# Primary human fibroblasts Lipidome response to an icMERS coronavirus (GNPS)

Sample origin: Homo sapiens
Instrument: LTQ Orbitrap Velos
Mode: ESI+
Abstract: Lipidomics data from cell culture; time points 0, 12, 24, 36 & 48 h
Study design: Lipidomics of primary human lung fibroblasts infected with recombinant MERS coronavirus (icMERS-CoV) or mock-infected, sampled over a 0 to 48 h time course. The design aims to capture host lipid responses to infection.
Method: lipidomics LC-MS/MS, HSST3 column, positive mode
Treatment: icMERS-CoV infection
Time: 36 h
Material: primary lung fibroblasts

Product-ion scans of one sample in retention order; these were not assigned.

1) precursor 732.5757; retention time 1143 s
mz_values = { 732.5677,715.6248,714.6254,713.7015,547.5083,466.3321,464.5476,409.3390,407.4009,406.2705,405.2742,350.2623,349.2299,348.2976,347.2056,292.2321,291.1992,290.1621,289.1996,257.1714,256.2150,255.2532,233.1394,232.1576,231.1043,183.9984,175.0658,174.1075,173.0888 };
intensity_values = { 18,100,68,6,1,2,2,1,2,2,1,1,4,3,2,2,3,3,4,2,4,4,4,6,9,4,3,6,12 };

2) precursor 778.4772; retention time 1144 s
mz_values = { 770.0822,761.7373,760.6752,759.9170,743.5421,734.4893,729.4412,727.9313,719.7054,718.6860,691.4923,687.5127,666.6448,627.7216,615.5653,593.6736,592.8682,573.3724,571.5807,569.5118,518.5715,511.4803,499.4208,459.3229,457.5189,403.3280,399.2773,385.2828,384.6739,343.3340,313.2825,277.2504,270.9945,269.2551,229.1173,157.0436 };
intensity_values = { 5,47,14,4,3,3,100,9,4,3,2,9,6,4,5,13,3,7,3,9,4,28,5,3,8,3,7,10,6,5,3,3,88,3,14,64 };

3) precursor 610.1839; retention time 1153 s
mz_values = { 489.0555,418.9952,415.0361,400.9842,373.0808,359.0287,355.0695,344.9758,339.0387,326.9643,299.0614,285.0093,281.0509,266.9988,239.0945,225.0424,221.0839,184.0731,167.0551,149.0447,133.0859 };
intensity_values = { 3,7,10,11,2,1,100,4,1,1,22,27,12,3,17,3,25,3,5,17,1 };

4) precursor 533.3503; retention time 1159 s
mz_values = { 525.0305,524.2812,522.6109,516.5101,515.5330,514.5150,509.1499,503.5607,501.3439,498.5334,497.5369,487.4761,477.2925,476.1150,475.3550,473.4305,472.4513,461.4521,459.3868,457.4757,445.4221,439.4042,431.4781,421.4310,420.4208,393.2409,392.3152,391.4259,389.4573,385.4234,379.3595,377.2850,364.3993,363.3320,255.2661,223.2113 };
intensity_values = { 30,6,4,41,100,17,4,4,13,6,13,7,16,8,34,24,7,4,12,7,8,4,4,20,11,7,49,10,5,4,4,5,4,5,8,4 };

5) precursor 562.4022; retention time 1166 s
mz_values = { 553.9289,550.7804,545.5425,544.4892,543.6293,532.5052,530.3389,527.5320,526.5783,520.4672,517.4775,516.4286,512.1503,509.2533,506.4286,504.3618,503.5630,502.5510,489.3757,488.3375,476.3451,475.3994,474.3360,450.3720,449.4911,448.3749,432.4647,426.3734,418.3782,408.4016,391.6620,390.3786,374.1513,318.3296,313.1716,283.3062 };
intensity_values = { 10,9,55,100,33,10,19,17,33,11,14,15,13,14,22,21,38,45,11,19,17,26,12,50,17,10,16,12,16,9,11,9,9,8,11,10 };

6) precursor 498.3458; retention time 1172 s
mz_values = { 481.2555,480.4084,479.4552,478.5023,442.2789,441.2868,437.3327,186.1093,185.0295,184.0393,105.0975,104.0756 };
intensity_values = { 2,69,49,3,64,100,2,4,10,20,2,4 };

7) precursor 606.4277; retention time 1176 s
mz_values = { 597.9733,596.8655,594.8187,589.4816,588.5754,587.8821,574.4872,571.5190,560.3817,551.4080,550.7646,548.5571,547.6643,546.5637,545.6597,543.4762,532.6693,531.6627,530.5712,521.2786,512.5592,494.5004,493.5588,492.4167,475.3305,466.4970,465.5509,448.0809,419.0278,409.3967,382.3299,310.3433,266.2064,265.2911,184.1286,135.0587 };
intensity_values = { 25,8,24,82,100,28,12,16,8,26,16,11,18,12,10,9,10,13,11,11,8,66,80,38,10,22,16,16,15,8,14,10,18,49,29,10 };

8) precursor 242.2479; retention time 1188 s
mz_values = { 225.1880,224.1606,200.1608,199.0924,196.2325,194.1715,183.2085,181.1193,179.0691,170.1055,158.0855,156.1939,154.1496,139.0938,136.1680,125.1249,116.0728,102.0605,72.1040 };
intensity_values = { 35,100,12,4,5,6,5,4,3,2,2,10,3,2,9,6,3,5,5 };

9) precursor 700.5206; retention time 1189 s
mz_values = { 683.6633,682.5670,681.9050,670.7317,665.5480,664.4338,657.1411,655.6130,654.7859,649.5032,643.4672,642.5531,641.5333,640.5314,624.4349,613.7074,588.6999,561.6093,518.5267,511.5216,463.3067,453.3922,405.4210,349.3039,347.3855,338.2707,323.0914,289.2838,261.1712,233.2156,231.1398,217.1679,203.0908,184.0323,175.1825,173.1112 };
intensity_values = { 31,23,6,4,5,4,4,26,4,4,3,10,6,7,9,4,6,3,7,4,4,7,6,4,12,8,4,20,4,10,56,4,4,3,4,100 };

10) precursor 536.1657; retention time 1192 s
mz_values = { 503.1047,415.0356,359.0278,355.0676,344.9756,341.0174,326.9645,299.0612,297.0812,283.0301,281.0506,239.0941,225.0425,223.0630,221.0837,195.0029,184.0729,167.0550,149.0446,147.0651,104.1070 };
intensity_values = { 3,45,15,2,20,7,5,100,1,1,56,6,4,10,9,1,1,15,49,3,2 };

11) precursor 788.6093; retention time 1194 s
mz_values = { 603.5332,255.2322,251.1855,233.1745,231.1950,215.1276,199.1325,184.0730,177.1114,175.1326,173.1533,159.1374,157.1220,133.0859,117.0909,115.1116,115.0754,109.1011,104.1068,101.0960,99.0804,97.1012,95.0854 };
intensity_values = { 11,2,2,2,5,6,17,48,1,7,100,3,3,4,49,43,9,1,3,7,2,4,1 };

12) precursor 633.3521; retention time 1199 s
mz_values = { 633.3504,597.3737,570.3499,567.3626,539.3309,501.3091,445.2466,419.2303,383.2534,379.1996,356.2299,353.2430,298.2010,255.1588,242.1381,218.1303,216.1226,202.1070,182.1534,176.0915,162.0679,159.0649,136.0522,133.0493,124.1120,123.1167,115.0389,102.0913,100.0757 };
intensity_values = { 53,6,8,3,4,1,3,59,14,2,3,2,4,1,4,5,100,5,2,4,1,5,24,1,2,27,3,1,6 };

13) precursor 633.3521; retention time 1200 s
mz_values = { 616.5693,615.5602,599.3140,598.2351,597.4365,575.5483,573.3700,570.4122,567.4130,521.5267,501.4128,445.3572,420.0364,419.2680,383.2323,298.1234,216.0879,159.1123 };
intensity_values = { 1,2,1,4,100,2,2,2,6,2,3,1,2,45,6,2,17,1 };

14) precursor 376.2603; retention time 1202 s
mz_values = { 359.2924,358.3198,348.3482,341.1435,340.3276,334.3806,331.3516,330.2557,319.3194,318.2734,316.2531,302.1945,300.3535,293.1899,292.1793,250.2863,247.2231,236.2871,235.2550,206.2586,164.1237,157.1299,123.1105,121.0411 };
intensity_values = { 43,100,31,13,11,7,5,6,7,5,5,18,6,31,6,4,7,4,5,4,5,6,5,6 };

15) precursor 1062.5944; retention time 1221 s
mz_values = { 1045.5737,1031.0518,1027.6890,1017.0167,1002.5096,999.6035,983.1245,977.9340,961.8916,942.2843,912.6233,906.5944,904.6907,892.5507,842.8002,822.6573,807.6953,802.8690,802.2036,798.6735,797.7123,777.5531,759.8206,748.4890,727.4661,717.9446,667.6824,657.7620,648.5074,623.0063,561.8090,544.4607,519.5469,409.3212,407.6663,269.3125 };
intensity_values = { 100,13,9,8,8,6,6,10,6,8,7,6,5,8,9,5,8,5,9,8,5,15,6,6,6,10,5,10,8,6,9,14,6,6,6,10 };

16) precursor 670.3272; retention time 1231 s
mz_values = { 662.0502,661.2826,654.9084,653.4594,652.4570,642.9916,639.5146,638.5485,637.5280,636.6063,635.4941,634.3877,627.6177,624.2961,621.5562,612.5499,611.6370,610.5161,597.2424,596.4847,593.9426,585.1021,583.7283,572.6718,558.3814,557.5947,555.5199,553.5346,549.0562,539.5154,536.5724,523.5230,283.2824,282.2464,255.2375,173.1435 };
intensity_values = { 5,2,3,100,40,2,4,3,2,12,6,3,2,3,4,7,8,6,4,2,5,5,3,2,4,10,4,2,2,4,3,3,5,6,12,3 };

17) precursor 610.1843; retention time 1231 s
mz_values = { 526.3632,489.0551,418.9947,415.0358,400.9836,373.0802,359.0273,355.0692,344.9762,299.0612,285.0092,281.0508,266.9982,239.0943,225.0422,221.0838,184.0732,167.0550,149.0446 };
intensity_values = { 6,2,8,10,10,2,1,100,5,22,27,11,3,16,2,25,3,5,17 };

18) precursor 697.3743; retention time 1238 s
mz_values = { 697.3657,639.3199,621.3085,611.3254,584.0794,583.2563,577.5091,555.2697,544.1136,527.1960,526.3573,445.5011,433.1530,387.1926,377.0897,369.1822,313.1208,309.2770,305.2479,283.2610,270.2501,269.2485,256.2349,255.2315,253.1345,235.1248,212.1279,197.0715,193.2246,184.0736,179.0626,176.9204,133.0858,123.0792,123.0422,103.0389 };
intensity_values = { 25,100,3,59,1,16,3,1,2,3,2,2,12,3,4,38,2,3,1,2,2,3,15,19,2,4,2,3,2,2,2,1,2,2,1,7 };

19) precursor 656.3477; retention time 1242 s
mz_values = { 611.4236,600.2502,544.1919,541.3613,526.9378,459.9754,412.4883,370.1807,325.1803,323.2074,255.2312,243.1620,226.7735,215.1270,199.1322,196.1487,177.1113,150.9471,137.9735,137.0044,133.0856,123.0790,118.8914,114.0249,113.0594,109.1010,107.0844 };
intensity_values = { 10,20,15,8,5,5,5,9,7,5,17,5,5,30,100,5,7,5,5,5,20,8,5,4,7,7,6 };

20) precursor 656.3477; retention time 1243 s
mz_values = { 639.4609,638.4869,624.5781,621.5924,620.6534,611.4998,607.4751,605.4690,600.3679,599.6553,598.6548,597.5545,596.3979,595.4233,587.6161,581.4158,580.5768,572.3118,544.5818,543.3052,541.6292,518.3943,517.7581,515.4996,497.5310,480.4173,479.4655,463.3457,460.4034,457.3829,375.4063,372.2957,259.2281,255.2972,215.1395,199.1952 };
intensity_values = { 100,41,8,8,5,11,8,4,23,6,10,8,5,3,4,16,3,4,6,6,4,3,3,10,4,3,5,15,3,4,4,3,5,4,5,10 };

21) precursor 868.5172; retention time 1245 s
mz_values = { 851.6821,850.6407,821.6371,783.6689,781.5870,736.5280,699.5421,693.5314,689.5952,683.7418,680.5145,661.7057,655.3744,654.4855,614.4630,581.4552,571.4100,538.4830,500.4207,499.3694,459.3788,454.2199,453.3122,416.2667,406.3527,397.2507,371.8418,371.2400,367.3173,324.2001,298.1930,285.2850,284.1899,242.1387,216.0850,202.0524 };
intensity_values = { 2,2,38,1,2,17,10,5,2,2,4,2,1,77,3,41,20,3,1,52,2,1,57,6,3,3,4,100,2,13,24,1,2,1,29,7 };

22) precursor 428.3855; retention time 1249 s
mz_values = { 411.3441,410.3243,398.3885,396.3719,394.4003,393.2766,392.2240,384.4241,383.3869,382.4030,372.2728,370.2497,369.2593,368.3081,365.0411,355.3679,347.3504,343.9547,341.0410,340.3524,318.9163,316.3409,315.3322,314.3194,308.3091,302.1172,288.2806,285.2269,270.1674,269.2036,266.3142,241.2199,240.2571,208.9560,186.1405,123.0576 };
intensity_values = { 79,74,4,4,6,15,7,5,19,10,7,14,18,10,13,5,6,4,33,7,100,7,8,4,4,5,7,14,19,11,15,5,5,7,5,5 };

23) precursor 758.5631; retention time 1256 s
mz_values = { 758.5660,646.4531,503.1076,475.0042,429.0874,415.0354,359.0280,355.0688,344.9758,341.0174,299.0611,295.1019,285.0090,281.0505,239.0941,233.1747,231.1948,225.0420,221.0835,184.0730,175.1323,173.1533,167.0547,159.1378,157.1217,149.0444,133.0858,124.9999,118.1229,117.0909,115.1116,115.0754,101.0960,99.0801,97.1011 };
intensity_values = { 9,2,4,2,8,14,16,13,2,8,27,1,2,13,5,3,7,5,8,74,4,100,3,2,2,10,2,2,2,27,47,4,5,2,2 };

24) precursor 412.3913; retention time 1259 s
mz_values = { 403.8181,396.3450,395.3556,394.3674,381.4050,380.3987,377.3141,370.2220,369.2010,367.4031,366.4426,356.2973,353.3843,352.3331,349.4154,348.4023,336.3419,325.3069,324.3911,309.3071,307.2823,300.2973,296.3041,295.2654,290.2365,289.2694,286.2114,284.3015,283.1761,281.1942,269.1919,247.2080,224.2285,201.1150,193.0787,151.0438 };
intensity_values = { 3,2,100,63,2,5,10,11,5,3,9,5,2,19,19,14,3,2,5,3,3,4,2,2,4,2,2,4,3,2,4,3,2,2,6,2 };

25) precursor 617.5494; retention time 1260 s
mz_values = { 609.0581,602.7657,600.6266,599.5698,581.7022,561.4893,559.5963,557.5399,532.4966,506.4046,505.5208,504.5297,503.5090,479.2745,478.5093,477.5150,476.5466,463.5420,461.5316,460.5454,365.4362,141.1296,140.1832 };
intensity_values = { 1,1,2,5,1,2,1,1,3,2,100,65,15,1,31,22,4,1,4,1,2,2,1 };

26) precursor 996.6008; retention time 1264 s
mz_values = { 978.7131,922.8608,864.7677,821.6805,808.6239,806.7645,783.7234,782.6129,742.7047,699.6038,650.5540,582.3733,581.4850,568.5015,499.3838,367.3829,298.2248,285.1392,216.1321 };
intensity_values = { 2,1,36,2,2,1,1,100,2,12,2,1,96,1,15,3,23,1,8 };

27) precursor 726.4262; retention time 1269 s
mz_values = { 717.8467,717.1116,709.5746,708.6488,707.9288,699.7321,695.5150,694.5347,693.9010,691.5723,690.6045,684.9323,682.4810,668.4778,667.5900,666.5707,663.2072,650.2767,642.1877,641.3430,640.6452,639.3306,632.0885,628.6188,627.6393,626.4595,614.8308,611.4647,606.5894,576.1096,541.4478,536.2070,526.6641,392.4524,369.2812,184.1014 };
intensity_values = { 8,12,55,47,12,11,6,6,7,18,19,10,9,20,19,42,6,14,16,14,7,100,8,30,35,6,8,10,11,11,6,6,14,10,6,7 };

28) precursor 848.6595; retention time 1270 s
mz_values = { 805.2664,788.7046,781.9207,761.4396,721.4969,364.7114,316.3249,299.2213,283.2629,279.1398,233.1751,232.2011,231.1952,184.0733,177.1120,176.1366,175.1592,175.1327,175.0961,174.1567,173.1534,159.1373,157.1200,133.0858,131.0703,119.0941,118.0943,117.0909,116.1150,115.1117,115.0754,111.1164,101.0962,99.0805,97.1011 };
intensity_values = { 1,1,1,4,2,1,1,1,5,1,2,3,4,2,11,2,8,5,1,49,100,2,2,57,3,3,13,69,17,57,8,2,4,3,8 };

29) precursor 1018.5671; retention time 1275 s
mz_values = { 1002.5339,1001.7194,1000.7942,994.7858,983.7911,982.6974,975.7284,969.7472,958.5588,944.3297,933.6611,930.6385,921.5521,901.7573,889.8009,876.6785,850.9506,833.6863,783.3945,779.8081,778.5439,777.5607,720.7902,611.6000,607.8079,598.4578,597.3249,581.5926,569.4672,549.4258,544.3704,493.3942,456.3188,343.3528,283.2033,227.2552 };
intensity_values = { 11,100,41,16,18,9,10,7,8,21,11,7,9,9,8,9,10,57,9,9,7,99,12,7,8,7,7,9,9,28,7,45,8,15,26,8 };

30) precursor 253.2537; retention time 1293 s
mz_values = { 236.1643,235.1924,225.2766,222.9460,217.2378,211.1477,209.1576,207.2159,199.2412,197.2303,195.1387,193.1226,191.1551,189.1878,183.1720,179.1650,175.0703,173.0748,165.1700,155.0733,153.1643,151.1100,141.0494,139.1740,137.0814,135.0563,129.1264,123.0722,111.0042,109.1069,99.1175,97.1179,95.1329,85.0825,81.0910,69.0499 };
intensity_values = { 2,100,5,2,16,6,1,14,2,18,10,7,1,1,5,7,3,2,4,2,3,19,5,3,11,2,2,14,7,9,3,7,8,4,4,2 };

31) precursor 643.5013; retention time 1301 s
mz_values = { 634.8357,626.6581,625.5591,613.6208,587.5334,557.5491,532.3963,531.4742,501.4678,490.5085,489.5592,475.3896,445.4001,378.3206,377.3135,309.3165 };
intensity_values = { 5,2,2,3,2,16,2,100,4,1,3,4,13,5,2,3 };

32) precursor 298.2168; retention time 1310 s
mz_values = { 281.2703,280.2830,262.2670,252.3077,240.3030,238.2156,216.1563,204.2525,200.2321,153.1146,151.1814,142.1366,109.1231 };
intensity_values = { 17,100,26,5,6,9,5,4,4,8,4,4,10 };

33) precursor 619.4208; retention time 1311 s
mz_values = { 583.3853,581.3779,367.2578,353.3042,309.2784,287.1490,265.2522,247.2415,227.2000,221.1374,216.1227,199.0960,177.1117,175.0965,173.0803,171.1376,166.1593,155.0701,140.1434,135.1159,133.0858,131.0701,129.0539,125.0597,123.1167,122.0543,121.1012,117.0908,113.0593,111.0439,109.1011,99.0441,97.1013,95.0856 };
intensity_values = { 1,8,1,1,100,1,2,1,13,1,2,2,7,1,2,14,1,5,2,1,23,3,1,1,1,2,1,1,1,4,1,4,1,1 };

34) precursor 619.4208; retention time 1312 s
mz_values = { 611.0574,602.6390,601.6660,583.4662,581.4942,567.1289,561.5188,559.7406,545.4399,543.4899,534.3962,514.2127,507.5055,506.6700,505.5352,492.1068,478.8180,469.9763,447.8231,381.8731,310.3602,309.3492,227.2188,171.2056 };
intensity_values = { 100,2,7,6,23,1,2,1,1,1,1,1,6,3,1,1,1,1,2,1,3,56,3,1 };

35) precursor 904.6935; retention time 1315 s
mz_values = { 888.8019,887.8170,887.0038,829.7281,817.6143,715.6287,657.5461,639.6014,599.4971,597.4748,581.4401,541.5214,523.5085,521.3170,483.4654,465.3218,463.4813,425.4532,407.2266,405.3173,367.2933,349.2536,347.2480,309.2859,291.1796,289.2227,233.1709,231.1331,217.1985,173.1232 };
intensity_values = { 1,100,19,1,2,1,3,2,2,1,3,2,3,3,2,5,2,3,5,5,2,5,11,1,6,10,7,23,1,4 };

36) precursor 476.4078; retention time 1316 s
mz_values = { 459.3721,458.4200,457.4602,441.3561,433.3163,420.3124,419.3436,418.3978,415.3986,403.4420,365.2770,364.3758,363.3971,331.3314,321.3462,308.3748,235.1932,209.1870 };
intensity_values = { 10,9,2,1,2,9,2,1,2,1,7,100,4,1,8,2,3,4 };

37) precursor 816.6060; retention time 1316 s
mz_values = { 758.7019,750.5137,494.6638,482.2591,297.2720,296.2651,295.2637,260.7272,235.8023,233.1753,231.1953,227.1985,185.0773,184.0730,175.1321,173.1532,165.1012,148.9396,127.9276,117.0908,115.1116,115.0751,101.0961,99.0807,97.1011,97.0650 };
intensity_values = { 1,1,2,2,2,5,4,2,2,3,4,2,4,32,4,100,1,2,1,46,55,5,4,2,5,1 };

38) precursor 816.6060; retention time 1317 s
mz_values = { 807.6136,799.6521,798.6901,784.8871,781.7740,778.6748,771.8306,767.4825,760.0708,758.6005,756.6757,755.6913,752.9188,740.6790,713.7869,695.0760,666.3165,657.2775,631.7661,630.7937,618.4524,556.3906,511.5644,453.3599,428.4287,405.4270,347.3026,309.3269,291.3121,289.1307,233.2711,231.1574,189.2308,184.1493,175.2104,173.0887 };
intensity_values = { 6,52,41,8,8,4,9,4,5,4,6,5,7,4,7,5,7,6,100,13,7,5,4,4,4,14,12,6,16,29,13,60,5,8,5,93 };

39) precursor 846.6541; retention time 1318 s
mz_values = { 846.6414,830.6750,829.7268,828.5558,816.4882,814.4333,810.7091,786.5297,785.6072,771.6714,761.5012,759.6669,755.5968,661.7560,605.8431,586.7696,581.5494,579.5337,564.4206,541.7072,523.4569,483.4217,481.4969,465.4237,463.4656,407.3986,405.3215,349.3406,347.2924,309.2719,291.2222,289.1476,247.2242,233.1627,231.2365,173.1833 };
intensity_values = { 10,2,100,14,2,2,2,2,2,3,2,2,1,39,1,1,2,2,2,2,2,2,1,1,4,3,2,3,5,4,2,8,1,4,12,3 };

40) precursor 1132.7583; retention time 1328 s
mz_values = { 1065.8259,652.4620,601.4860,553.2943,531.5354,413.4559,356.8019,309.2782,227.1999,199.1685,188.0619,171.1374,155.0702,133.0858,117.0907,111.0438,107.0433,106.8896,99.0442 };
intensity_values = { 2,2,2,1,2,1,2,100,21,9,2,18,4,10,2,2,1,2,4 };
